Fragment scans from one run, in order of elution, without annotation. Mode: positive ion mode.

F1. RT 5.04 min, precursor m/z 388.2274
TOP (> 60 %): 388.2297 | HIGH (25–60 %): 152.0471 356.1985 | MID (5–25 %): 97.0113 119.0833 121.0664 130.0727 178.0687 204.0850 230.1007 309.6906 329.1852 358.1076 370.2201

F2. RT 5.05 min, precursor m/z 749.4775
TOP (> 60 %): 747.4769 | HIGH (25–60 %): 745.4330 746.4384 | MID (5–25 %): 382.2766 498.3011 749.4794 | LOW (≤ 5 %): 181.0996 269.1939 316.1614 381.2214 383.2899 437.1947 437.2680 456.3156

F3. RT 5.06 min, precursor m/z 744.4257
TOP (> 60 %): 744.4307 | MID (5–25 %): 268.1906 381.2740 | LOW (≤ 5 %): 240.1981 269.1940 316.1635 380.2216 380.7022 381.2063 382.2271 382.2758 397.1853 423.2625 741.4261

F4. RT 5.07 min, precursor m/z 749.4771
TOP (> 60 %): 747.4757 | HIGH (25–60 %): 745.4341 746.4324 | MID (5–25 %): 437.1956 456.3185 498.3116 749.4850 | LOW (≤ 5 %): 268.1868 358.2387 381.2740 382.2791 424.2671 457.3264 471.2836

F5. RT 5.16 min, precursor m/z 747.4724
TOP (> 60 %): 747.4791 | MID (5–25 %): 268.1959 | LOW (≤ 5 %): 109.1042 165.9900 337.2748 381.2723 382.2209 456.3203 469.2546 498.3018 601.3961 607.8392 685.3209 745.4393

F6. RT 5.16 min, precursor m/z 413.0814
TOP (> 60 %): 188.0525 | HIGH (25–60 %): 134.0964 219.0959 | MID (5–25 %): 119.0807 135.1000 186.0369 189.0551 209.0112 220.0986 413.0843 | LOW (≤ 5 %): 78.9244 154.0665 190.0535 221.0882

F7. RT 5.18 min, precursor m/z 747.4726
TOP (> 60 %): 747.4780 | MID (5–25 %): 286.1470 456.3162 | LOW (≤ 5 %): 268.1857 292.1356 381.2728 457.3362 458.1931 469.2787 471.2738 498.3043 502.3241 745.3664 745.4174

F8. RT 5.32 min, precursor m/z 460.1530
TOP (> 60 %): 154.0178 | HIGH (25–60 %): 127.0749 143.0626 156.0161 | MID (5–25 %): 112.0210 136.9912 155.0237 188.0500 219.0948 240.1591 241.1604 242.1131 318.1023 320.0993

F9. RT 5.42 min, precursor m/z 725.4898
TOP (> 60 %): 250.1794 363.2625 | HIGH (25–60 %): 547.3835 | MID (5–25 %): 134.0957 222.1870 223.1885 251.1794 264.1698 358.2357 359.2447 364.2627 514.3232 548.3891 708.4708

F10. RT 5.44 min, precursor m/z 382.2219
TOP (> 60 %): 382.2248 | MID (5–25 %): 142.1563 164.1065 168.1044 196.1431 234.0928 260.1247 287.6892 292.1608 308.1511 326.1944 340.6976 346.2078 368.1678

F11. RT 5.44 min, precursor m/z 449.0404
TOP (> 60 %): 188.0526 | HIGH (25–60 %): 134.0963 219.0951 | MID (5–25 %): 135.0999 173.0298 186.0403 189.0556 190.0532 220.0974 428.1854 432.2652 447.0471 449.0434 | LOW (≤ 5 %): 438.6565

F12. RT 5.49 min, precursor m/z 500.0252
TOP (> 60 %): 498.0285 500.0283 | MID (5–25 %): 112.0205 160.0497 175.0607 188.0546 211.0966 219.0585 236.0519 307.0395 309.0441 310.0440 346.0687 464.0491

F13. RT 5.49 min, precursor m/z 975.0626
TOP (> 60 %): 498.0304 500.0287 | HIGH (25–60 %): 499.0320 502.0243 | MID (5–25 %): 406.0864 426.0757 428.0718 462.0554 464.0491 501.0344 503.0321 504.0209 | LOW (≤ 5 %): 404.1037 764.4596

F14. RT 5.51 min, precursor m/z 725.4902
TOP (> 60 %): 250.1809 363.2634 | HIGH (25–60 %): 364.2657 547.3845 | MID (5–25 %): 222.1830 223.1903 251.1822 252.1936 264.1721 265.1713 548.3898 708.4695 | LOW (≤ 5 %): 109.0999 462.3296

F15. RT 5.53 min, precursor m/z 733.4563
TOP (> 60 %): 733.4612 | MID (5–25 %): 213.0429 216.9769 219.0939 241.0725 382.2186 382.7245 435.0691 450.2199 484.2925 503.9653 543.9931 608.6725 730.9403

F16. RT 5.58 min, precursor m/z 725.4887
TOP (> 60 %): 250.1811 363.2647 | HIGH (25–60 %): 547.3842 | MID (5–25 %): 222.1854 251.1836 264.1703 364.2682 365.2701 453.0713 548.3881 708.4694 709.4700 | LOW (≤ 5 %): 223.1883 462.3353

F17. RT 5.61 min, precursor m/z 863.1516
TOP (> 60 %): 241.0774 435.0658 437.0634 449.0830 | HIGH (25–60 %): 413.1063 450.0856 451.0778 | MID (5–25 %): 242.0798 243.0743 414.1096 415.1019 439.0607 452.0826 453.0695

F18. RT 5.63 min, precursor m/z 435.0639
TOP (> 60 %): 241.0773 435.0645 | MID (5–25 %): 134.0962 152.0513 159.0183 188.0524 203.1626 219.9812 220.1035 242.0789 363.1146 400.1882 405.2286 427.2805

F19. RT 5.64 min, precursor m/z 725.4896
TOP (> 60 %): 250.1800 363.2628 | HIGH (25–60 %): 251.1823 264.1699 364.2646 547.3840 | MID (5–25 %): 179.1193 222.1852 223.1873 265.1809 365.2666 413.1786 548.3875 708.4661

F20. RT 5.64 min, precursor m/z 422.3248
TOP (> 60 %): 224.1104 | MID (5–25 %): 109.0632 121.0993 150.0771 152.0530 194.0587 209.0174 225.1138 240.1085 266.1576 402.2050 404.1635 411.7528 422.3195

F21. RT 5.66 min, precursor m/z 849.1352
TOP (> 60 %): 241.0772 435.0665 437.0641 | HIGH (25–60 %): 436.0699 | MID (5–25 %): 242.0799 363.1138 438.0664 439.0623 | LOW (≤ 5 %): 216.9775 218.9778 243.0741 440.0606

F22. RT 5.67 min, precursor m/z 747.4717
TOP (> 60 %): 747.4739 | MID (5–25 %): 437.0631 | LOW (≤ 5 %): 241.0777 335.2202 336.2214 337.2336 382.2228 382.7279 385.2708 414.1169 435.0613 456.3200 498.3075 569.3538

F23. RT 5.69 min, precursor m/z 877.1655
TOP (> 60 %): 449.0832 451.0800 | HIGH (25–60 %): 413.1065 450.0856 | MID (5–25 %): 175.0298 241.0720 355.1419 382.7259 391.1263 414.1129 415.0996 435.0650 452.0807 453.0751

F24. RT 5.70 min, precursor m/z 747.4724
TOP (> 60 %): 747.4763 | MID (5–25 %): 456.3188 | LOW (≤ 5 %): 241.0748 286.1476 303.2009 321.2106 335.2214 382.2269 382.7265 395.2084 397.0432 467.2708 498.3032 499.3057

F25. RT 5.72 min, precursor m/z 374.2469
TOP (> 60 %): 374.2491 | MID (5–25 %): 114.0492 119.0851 134.0970 140.0515 166.0643 176.0649 194.1013 250.1753 251.1853 304.1890 342.2317 371.6959 372.2009

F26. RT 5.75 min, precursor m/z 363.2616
TOP (> 60 %): 250.1806 | HIGH (25–60 %): 222.1859 298.2136 | MID (5–25 %): 134.0972 179.1178 180.1258 185.1636 213.1602 216.1036 251.1869 299.2125 360.2357 361.2366 363.2617

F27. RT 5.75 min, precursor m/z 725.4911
TOP (> 60 %): 250.1806 363.2652 | HIGH (25–60 %): 547.3863 | MID (5–25 %): 222.1852 251.1833 264.1697 364.2679 548.3884 708.4683 | LOW (≤ 5 %): 179.1170 223.1898 265.1751 462.3341 709.4722

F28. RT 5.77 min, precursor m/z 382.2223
TOP (> 60 %): 382.2251 | LOW (≤ 5 %): 134.0964 168.1020 224.0975 233.1136 239.1451 250.1791 292.1439 293.1671 325.7000 329.1907 337.1847 358.1924 368.2282

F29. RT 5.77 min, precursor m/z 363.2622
TOP (> 60 %): 250.1821 298.2137 | HIGH (25–60 %): 361.2388 | MID (5–25 %): 134.0959 179.1165 185.1633 213.1576 216.1021 222.1860 251.1841 264.1721 299.2158 360.2328 363.2630

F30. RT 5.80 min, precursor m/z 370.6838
TOP (> 60 %): 97.0104 121.0649 220.1172 342.2273 | HIGH (25–60 %): 105.0740 119.0903 181.0880 194.1013 209.0042 250.1787 290.1979 295.2440 340.0374 363.6787

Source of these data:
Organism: Cyanobacteria
Instrument: maXis
Preparation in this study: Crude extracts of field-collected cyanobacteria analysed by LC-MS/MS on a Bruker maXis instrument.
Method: maXis LC-MS/MS
Material: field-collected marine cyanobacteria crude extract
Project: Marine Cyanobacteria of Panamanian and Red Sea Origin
